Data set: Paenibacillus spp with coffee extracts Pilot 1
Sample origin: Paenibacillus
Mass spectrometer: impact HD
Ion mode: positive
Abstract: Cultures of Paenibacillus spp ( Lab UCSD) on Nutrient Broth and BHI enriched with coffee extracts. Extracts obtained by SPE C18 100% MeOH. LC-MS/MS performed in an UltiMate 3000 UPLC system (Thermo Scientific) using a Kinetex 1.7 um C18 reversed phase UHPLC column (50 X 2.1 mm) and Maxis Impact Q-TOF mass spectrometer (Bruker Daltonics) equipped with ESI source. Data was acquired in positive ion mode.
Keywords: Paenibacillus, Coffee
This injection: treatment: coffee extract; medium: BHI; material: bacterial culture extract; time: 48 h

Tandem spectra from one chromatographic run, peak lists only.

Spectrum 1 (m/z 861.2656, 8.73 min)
{"MZ": [389.245, 409.260, 467.302, 496.827, 497.330, 525.342, 554.361, 559.518, 857.555, 861.266], "rel": [20, 32, 43, 25, 19, 51, 40, 22, 20, 1000]}

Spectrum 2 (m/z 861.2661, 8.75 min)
{"MZ": [99.046, 389.249, 467.305, 525.351, 612.408, 641.936, 670.456, 816.296, 816.555, 861.269], "rel": [26, 35, 36, 42, 33, 25, 32, 25, 33, 1000]}

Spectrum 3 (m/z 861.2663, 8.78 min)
{"MZ": [240.949, 380.235, 409.257, 438.283, 467.307, 496.829, 583.394, 612.417, 782.295, 861.267], "rel": [27, 28, 28, 36, 38, 25, 23, 24, 38, 1000]}

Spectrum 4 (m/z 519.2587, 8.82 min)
{"MZ": [64.938, 90.939, 104.958, 123.008, 123.087, 176.040, 444.373, 517.374, 517.470, 519.258], "rel": [35, 28, 31, 27, 130, 39, 73, 28, 70, 1000]}

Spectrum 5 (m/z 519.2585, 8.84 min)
{"MZ": [84.046, 104.959, 123.085, 124.089, 172.954, 444.378, 445.381, 517.372, 517.466, 519.257], "rel": [24, 51, 126, 23, 38, 86, 21, 43, 73, 1000]}

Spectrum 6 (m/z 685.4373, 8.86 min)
{"MZ": [685.437], "rel": [1000]}

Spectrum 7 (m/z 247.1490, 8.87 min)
{"MZ": [83.023, 124.057, 125.058, 148.060, 165.088, 166.983], "rel": [68, 1000, 53, 175, 112, 49]}

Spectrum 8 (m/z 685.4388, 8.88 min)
{"MZ": [685.439], "rel": [1000]}

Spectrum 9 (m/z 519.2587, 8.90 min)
{"MZ": [90.942, 123.085, 172.954, 176.039, 380.348, 444.373, 445.388, 517.373, 517.469, 519.259], "rel": [41, 126, 32, 30, 31, 93, 33, 77, 115, 1000]}

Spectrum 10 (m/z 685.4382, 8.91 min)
{"MZ": [685.438], "rel": [1000]}

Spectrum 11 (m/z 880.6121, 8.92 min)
{"MZ": [217.049, 217.084, 409.260, 685.440, 860.936, 861.265, 861.603, 861.945, 862.266, 880.614], "rel": [89, 157, 69, 64, 308, 299, 153, 99, 85, 1000]}

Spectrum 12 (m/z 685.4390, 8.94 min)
{"MZ": [685.438], "rel": [1000]}

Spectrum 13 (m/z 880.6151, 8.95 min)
{"MZ": [198.162, 217.086, 438.283, 467.310, 685.440, 860.936, 861.263, 861.601, 861.934, 880.616], "rel": [57, 98, 65, 53, 55, 128, 231, 202, 76, 1000]}

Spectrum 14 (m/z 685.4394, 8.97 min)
{"MZ": [685.438], "rel": [1000]}

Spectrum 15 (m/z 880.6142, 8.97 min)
{"MZ": [217.047, 217.086, 612.420, 685.441, 860.933, 861.266, 861.599, 861.934, 862.265, 880.615], "rel": [125, 61, 58, 101, 231, 184, 139, 114, 120, 1000]}

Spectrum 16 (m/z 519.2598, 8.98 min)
{"MZ": [90.943, 123.086, 172.956, 175.011, 176.043, 371.153, 444.380, 517.380, 517.467, 519.259], "rel": [32, 114, 28, 28, 34, 24, 75, 41, 61, 1000]}

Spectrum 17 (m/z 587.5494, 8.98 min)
{"MZ": [104.961, 172.955, 176.041, 186.973, 519.259, 520.262, 521.261, 584.529, 585.534, 587.548], "rel": [51, 43, 24, 38, 543, 187, 35, 26, 146, 1000]}

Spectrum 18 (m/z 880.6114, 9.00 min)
{"MZ": [217.083, 240.949, 583.386, 685.435, 860.937, 861.266, 861.596, 861.931, 862.270, 880.614], "rel": [85, 73, 70, 75, 189, 203, 149, 122, 71, 1000]}

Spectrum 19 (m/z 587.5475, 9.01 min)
{"MZ": [104.959, 184.954, 186.973, 209.921, 519.256, 520.260, 521.256, 584.514, 585.528, 587.546], "rel": [23, 20, 23, 24, 545, 168, 46, 56, 123, 1000]}

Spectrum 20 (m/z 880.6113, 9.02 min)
{"MZ": [217.048, 409.256, 438.780, 685.436, 860.930, 861.263, 861.596, 861.935, 878.593, 880.612], "rel": [75, 47, 47, 75, 107, 173, 75, 59, 44, 1000]}

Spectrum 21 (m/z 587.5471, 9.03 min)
{"MZ": [104.958, 132.955, 172.956, 186.972, 437.207, 519.258, 520.261, 521.264, 585.531, 587.546], "rel": [47, 22, 37, 34, 18, 457, 161, 55, 104, 1000]}

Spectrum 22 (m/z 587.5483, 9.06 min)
{"MZ": [90.941, 104.960, 172.956, 186.972, 214.944, 519.258, 520.259, 521.255, 585.536, 587.546], "rel": [31, 41, 47, 43, 27, 559, 163, 41, 141, 1000]}

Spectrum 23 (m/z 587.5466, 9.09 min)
{"MZ": [104.958, 172.955, 186.973, 214.948, 371.152, 519.257, 520.261, 521.258, 585.532, 587.548], "rel": [73, 103, 43, 32, 39, 484, 232, 39, 148, 1000]}

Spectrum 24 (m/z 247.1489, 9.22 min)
{"MZ": [83.024, 107.027, 124.057, 125.058, 148.059, 149.065, 165.088, 189.089], "rel": [53, 106, 1000, 73, 277, 31, 80, 32]}

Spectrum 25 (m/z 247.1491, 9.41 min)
{"MZ": [83.023, 107.027, 110.040, 120.050, 124.056, 125.058, 148.059, 165.087, 189.089], "rel": [35, 112, 22, 30, 1000, 58, 258, 103, 21]}

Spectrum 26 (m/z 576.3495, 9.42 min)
{"MZ": [110.039, 116.039, 178.109, 183.126, 211.124, 212.127, 223.135, 224.139, 251.132, 326.195], "rel": [328, 270, 227, 906, 887, 144, 1000, 159, 792, 250]}

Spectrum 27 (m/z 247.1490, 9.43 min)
{"MZ": [83.022, 107.028, 110.040, 120.051, 124.057, 125.058, 148.060, 154.050, 165.087], "rel": [39, 114, 27, 35, 1000, 31, 237, 34, 106]}

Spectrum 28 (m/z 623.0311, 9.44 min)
{"MZ": [331.942, 393.962, 413.970, 415.964, 455.981, 475.989, 477.983, 540.003, 558.014, 623.031], "rel": [132, 225, 169, 129, 188, 259, 382, 1000, 313, 812]}

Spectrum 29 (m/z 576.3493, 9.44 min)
{"MZ": [110.039, 178.110, 183.126, 211.124, 217.098, 223.135, 251.133, 266.110, 314.159, 326.194], "rel": [713, 208, 655, 665, 198, 994, 1000, 163, 212, 314]}

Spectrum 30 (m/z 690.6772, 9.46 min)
{"MZ": [120.050, 195.091, 226.099, 278.135, 323.158, 331.150, 380.160, 428.207, 429.209, 673.342], "rel": [230, 166, 226, 185, 183, 356, 161, 1000, 241, 176]}

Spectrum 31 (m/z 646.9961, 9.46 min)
{"MZ": [120.050, 195.090, 226.099, 266.108, 331.150, 363.168, 419.713, 428.207, 429.210, 628.295], "rel": [266, 186, 254, 234, 375, 311, 271, 1000, 234, 206]}

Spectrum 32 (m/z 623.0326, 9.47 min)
{"MZ": [331.943, 393.963, 413.971, 415.966, 455.981, 475.988, 477.984, 540.003, 558.015, 623.032], "rel": [148, 237, 142, 157, 203, 201, 363, 1000, 343, 764]}

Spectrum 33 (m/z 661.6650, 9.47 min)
{"MZ": [120.050, 244.111, 245.112, 269.090, 278.136, 296.147, 341.171, 342.172, 395.222, 397.156], "rel": [252, 649, 131, 164, 130, 110, 1000, 273, 104, 145]}

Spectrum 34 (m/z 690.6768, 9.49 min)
{"MZ": [120.050, 226.099, 269.090, 323.159, 331.150, 380.162, 397.158, 428.207, 429.209, 485.234], "rel": [242, 203, 238, 215, 474, 164, 147, 1000, 280, 156]}

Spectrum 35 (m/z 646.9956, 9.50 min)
{"MZ": [120.050, 195.092, 226.099, 266.109, 323.160, 331.149, 363.168, 420.213, 428.207, 429.210], "rel": [277, 285, 284, 449, 245, 456, 458, 240, 1000, 259]}

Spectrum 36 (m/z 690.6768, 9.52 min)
{"MZ": [120.049, 226.100, 269.090, 278.135, 323.160, 331.149, 397.158, 428.206, 429.210, 673.342], "rel": [255, 231, 246, 170, 271, 437, 199, 1000, 226, 177]}

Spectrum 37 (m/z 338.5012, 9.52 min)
{"MZ": [70.026, 84.044, 110.039, 120.050, 129.073, 130.057, 147.085, 217.114, 244.148, 266.146], "rel": [211, 192, 1000, 173, 313, 142, 259, 166, 488, 159]}

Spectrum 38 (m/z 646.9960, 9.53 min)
{"MZ": [110.039, 120.050, 195.091, 226.099, 266.109, 296.144, 331.149, 363.169, 419.711, 428.207], "rel": [226, 290, 243, 296, 334, 223, 448, 291, 307, 1000]}

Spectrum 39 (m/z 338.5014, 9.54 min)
{"MZ": [70.026, 84.044, 110.039, 120.050, 129.072, 130.056, 147.085, 217.112, 244.147, 266.146], "rel": [264, 206, 1000, 135, 283, 226, 295, 159, 539, 140]}

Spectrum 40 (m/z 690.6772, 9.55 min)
{"MZ": [120.050, 195.092, 226.099, 269.090, 278.136, 323.158, 331.149, 395.220, 428.207, 429.211], "rel": [240, 180, 192, 221, 176, 260, 409, 172, 1000, 200]}

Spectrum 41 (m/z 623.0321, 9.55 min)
{"MZ": [331.942, 393.962, 413.970, 415.966, 455.981, 475.990, 477.985, 540.004, 558.016, 623.032], "rel": [133, 221, 147, 130, 181, 222, 381, 1000, 278, 829]}

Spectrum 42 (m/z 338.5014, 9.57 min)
{"MZ": [70.026, 84.044, 110.039, 120.050, 129.073, 130.057, 147.086, 217.113, 244.148, 292.972], "rel": [251, 183, 1000, 143, 275, 192, 329, 181, 448, 139]}

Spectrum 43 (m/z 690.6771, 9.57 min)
{"MZ": [120.051, 195.090, 226.100, 296.148, 323.159, 331.149, 395.219, 397.156, 428.208, 429.209], "rel": [232, 208, 271, 184, 275, 368, 188, 174, 1000, 276]}

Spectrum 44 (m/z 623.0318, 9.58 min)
{"MZ": [331.942, 393.962, 413.969, 415.964, 455.982, 475.989, 477.984, 540.003, 558.013, 623.031], "rel": [122, 216, 143, 147, 203, 235, 419, 1000, 308, 863]}

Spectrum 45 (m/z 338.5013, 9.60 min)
{"MZ": [70.025, 84.044, 110.039, 129.072, 130.056, 147.085, 217.113, 244.147, 266.145, 292.969], "rel": [225, 221, 1000, 292, 203, 266, 181, 524, 122, 162]}

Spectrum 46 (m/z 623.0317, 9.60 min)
{"MZ": [331.943, 393.962, 413.970, 415.965, 455.981, 475.989, 477.986, 540.003, 558.013, 623.031], "rel": [130, 224, 142, 134, 178, 212, 384, 1000, 339, 814]}

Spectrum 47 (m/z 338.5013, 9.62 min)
{"MZ": [70.026, 84.044, 110.039, 129.072, 130.056, 147.085, 217.113, 244.147, 266.145, 292.971], "rel": [297, 186, 1000, 251, 174, 293, 140, 508, 147, 108]}

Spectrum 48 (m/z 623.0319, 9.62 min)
{"MZ": [331.942, 393.963, 413.971, 415.965, 455.981, 475.989, 477.984, 540.004, 558.014, 623.032], "rel": [117, 237, 139, 151, 170, 243, 381, 1000, 316, 840]}

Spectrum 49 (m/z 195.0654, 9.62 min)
{"MZ": [70.918, 72.898, 110.039, 114.916, 123.012, 132.929, 138.038, 142.926, 150.942, 195.064], "rel": [174, 282, 204, 144, 141, 1000, 731, 252, 874, 191]}

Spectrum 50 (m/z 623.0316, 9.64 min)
{"MZ": [331.942, 393.962, 413.969, 415.965, 455.981, 475.989, 477.985, 540.003, 558.014, 623.031], "rel": [136, 247, 171, 168, 201, 235, 391, 1000, 331, 786]}

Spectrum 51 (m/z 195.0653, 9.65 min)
{"MZ": [70.919, 72.898, 110.039, 114.915, 123.013, 132.929, 138.037, 142.926, 150.942, 195.066], "rel": [125, 281, 301, 130, 131, 1000, 807, 234, 791, 216]}

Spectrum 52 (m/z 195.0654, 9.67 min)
{"MZ": [70.919, 72.898, 90.912, 110.039, 123.012, 132.929, 138.037, 142.926, 150.942, 195.065], "rel": [174, 334, 117, 394, 161, 824, 1000, 250, 723, 242]}

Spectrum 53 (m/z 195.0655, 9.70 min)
{"MZ": [70.918, 72.898, 83.024, 110.039, 123.012, 132.929, 138.037, 142.926, 150.942, 195.065], "rel": [115, 190, 130, 377, 155, 549, 1000, 163, 508, 245]}

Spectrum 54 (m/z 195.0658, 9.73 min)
{"MZ": [70.918, 72.898, 83.024, 110.039, 123.012, 132.929, 138.038, 142.926, 150.942, 195.065], "rel": [83, 160, 119, 395, 177, 431, 1000, 112, 364, 248]}

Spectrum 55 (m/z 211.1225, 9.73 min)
{"MZ": [70.025, 83.023, 93.010, 98.026, 110.039, 132.931, 138.099, 154.047, 156.051, 211.123], "rel": [203, 170, 167, 64, 1000, 64, 113, 157, 140, 110]}

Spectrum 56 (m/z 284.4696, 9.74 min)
{"MZ": [70.025, 110.039, 156.051, 162.077, 166.035, 185.080, 211.098, 228.126, 231.106, 235.100], "rel": [137, 1000, 365, 105, 120, 99, 371, 118, 97, 231]}

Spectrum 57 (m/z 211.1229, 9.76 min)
{"MZ": [70.025, 83.024, 93.009, 98.026, 110.039, 132.929, 138.100, 154.046, 156.050, 211.124], "rel": [209, 175, 133, 134, 1000, 94, 111, 148, 121, 89]}

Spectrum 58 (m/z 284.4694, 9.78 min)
{"MZ": [70.026, 110.039, 156.050, 162.076, 169.076, 207.103, 211.098, 228.127, 231.106, 235.101], "rel": [158, 1000, 462, 99, 88, 113, 502, 106, 89, 221]}

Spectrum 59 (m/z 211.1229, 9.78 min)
{"MZ": [70.026, 83.024, 93.010, 98.026, 110.039, 138.100, 154.047, 156.050, 162.077, 211.123], "rel": [268, 151, 185, 104, 1000, 88, 156, 116, 105, 96]}

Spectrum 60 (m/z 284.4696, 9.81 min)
{"MZ": [70.026, 110.039, 156.050, 162.077, 185.081, 207.102, 211.099, 228.127, 231.106, 235.100], "rel": [183, 1000, 403, 96, 84, 121, 410, 94, 88, 242]}

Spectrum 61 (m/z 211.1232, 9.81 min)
{"MZ": [70.026, 83.023, 93.009, 95.025, 98.026, 110.039, 138.099, 154.047, 156.050, 162.076], "rel": [204, 192, 154, 112, 98, 1000, 135, 242, 120, 96]}

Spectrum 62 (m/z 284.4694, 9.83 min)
{"MZ": [70.026, 110.039, 112.054, 156.050, 162.077, 207.102, 211.098, 228.126, 231.106, 235.101], "rel": [173, 1000, 92, 417, 110, 118, 458, 112, 131, 251]}

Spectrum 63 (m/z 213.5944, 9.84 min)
{"MZ": [70.025, 83.023, 93.009, 95.026, 110.039, 132.929, 150.942, 156.051, 162.077, 211.098], "rel": [168, 95, 97, 71, 1000, 181, 136, 195, 95, 84]}

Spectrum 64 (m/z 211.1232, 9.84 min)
{"MZ": [70.026, 83.023, 93.010, 98.026, 110.039, 132.929, 138.100, 150.942, 154.047, 211.124], "rel": [270, 157, 260, 135, 1000, 98, 125, 120, 189, 137]}

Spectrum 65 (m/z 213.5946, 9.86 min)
{"MZ": [70.026, 83.023, 93.010, 110.039, 111.044, 132.929, 150.941, 156.050, 162.078, 211.099], "rel": [181, 127, 121, 1000, 66, 207, 207, 219, 94, 108]}

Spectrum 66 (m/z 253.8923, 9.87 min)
{"MZ": [70.025, 84.044, 110.039, 112.054, 129.073, 132.929, 150.941, 156.050, 176.094, 231.105], "rel": [261, 143, 1000, 88, 152, 152, 146, 329, 91, 257]}

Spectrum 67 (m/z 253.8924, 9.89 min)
{"MZ": [70.025, 84.044, 110.039, 112.054, 129.072, 132.929, 150.942, 156.050, 176.094, 231.105], "rel": [198, 261, 1000, 124, 187, 207, 201, 522, 211, 273]}

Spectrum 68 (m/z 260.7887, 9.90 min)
{"MZ": [70.026, 98.941, 110.039, 112.055, 116.954, 130.973, 156.051, 162.077, 207.103, 235.101], "rel": [231, 817, 1000, 122, 267, 97, 388, 194, 154, 187]}

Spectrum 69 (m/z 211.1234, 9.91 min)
{"MZ": [70.026, 83.024, 93.009, 98.026, 110.039, 132.929, 138.099, 150.942, 154.047, 211.122], "rel": [414, 206, 143, 181, 1000, 249, 219, 151, 269, 252]}

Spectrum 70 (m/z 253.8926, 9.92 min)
{"MZ": [70.026, 84.044, 98.941, 110.039, 129.071, 132.930, 150.942, 156.050, 176.093, 231.105], "rel": [194, 180, 93, 1000, 130, 207, 199, 414, 141, 275]}

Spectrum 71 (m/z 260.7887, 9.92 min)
{"MZ": [70.026, 98.941, 110.039, 111.044, 116.954, 134.967, 148.984, 156.050, 162.076, 235.100], "rel": [174, 658, 1000, 148, 276, 201, 121, 288, 190, 199]}

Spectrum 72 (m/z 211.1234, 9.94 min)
{"MZ": [70.026, 83.023, 93.010, 98.026, 110.039, 132.929, 138.100, 150.942, 154.047, 211.122], "rel": [616, 256, 230, 257, 1000, 322, 222, 205, 307, 208]}

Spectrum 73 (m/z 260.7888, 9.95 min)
{"MZ": [70.025, 98.941, 110.039, 116.954, 134.968, 156.051, 162.077, 176.983, 207.104, 235.101], "rel": [177, 966, 1000, 353, 191, 567, 205, 148, 147, 246]}

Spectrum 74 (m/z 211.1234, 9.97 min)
{"MZ": [70.025, 83.023, 93.009, 98.026, 110.038, 132.929, 138.099, 150.942, 154.047, 211.123], "rel": [501, 208, 198, 293, 1000, 376, 228, 344, 411, 209]}

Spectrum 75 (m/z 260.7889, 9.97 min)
{"MZ": [70.025, 98.941, 110.039, 116.955, 130.974, 134.969, 148.985, 156.050, 162.078, 235.100], "rel": [138, 1000, 833, 482, 142, 130, 169, 559, 154, 207]}

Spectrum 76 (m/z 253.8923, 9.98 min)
{"MZ": [70.026, 84.044, 110.038, 129.072, 132.929, 150.941, 155.947, 156.050, 173.959, 231.105], "rel": [180, 322, 1000, 165, 347, 295, 196, 360, 125, 359]}

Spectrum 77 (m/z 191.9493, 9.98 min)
{"MZ": [83.023, 98.025, 98.941, 109.006, 110.039, 111.023, 123.012, 132.929, 138.037, 150.944], "rel": [47, 40, 40, 34, 290, 33, 148, 35, 1000, 30]}

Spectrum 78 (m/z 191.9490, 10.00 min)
{"MZ": [83.023, 98.025, 98.940, 110.039, 111.023, 123.012, 138.038, 150.941], "rel": [65, 21, 30, 261, 33, 126, 1000, 26]}

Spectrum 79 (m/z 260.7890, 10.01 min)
{"MZ": [70.025, 98.941, 110.039, 116.954, 134.967, 156.051, 158.969, 162.077, 207.102, 235.099], "rel": [141, 1000, 711, 388, 131, 247, 102, 131, 133, 207]}

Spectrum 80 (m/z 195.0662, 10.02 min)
{"MZ": [70.026, 83.024, 109.007, 110.039, 123.012, 132.929, 138.038, 150.942, 154.047, 195.066], "rel": [48, 133, 52, 321, 196, 140, 1000, 139, 52, 201]}

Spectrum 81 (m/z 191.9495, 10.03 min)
{"MZ": [72.899, 83.024, 98.941, 109.007, 110.039, 111.024, 123.013, 132.930, 138.038, 150.941], "rel": [29, 81, 29, 46, 260, 28, 167, 42, 1000, 26]}
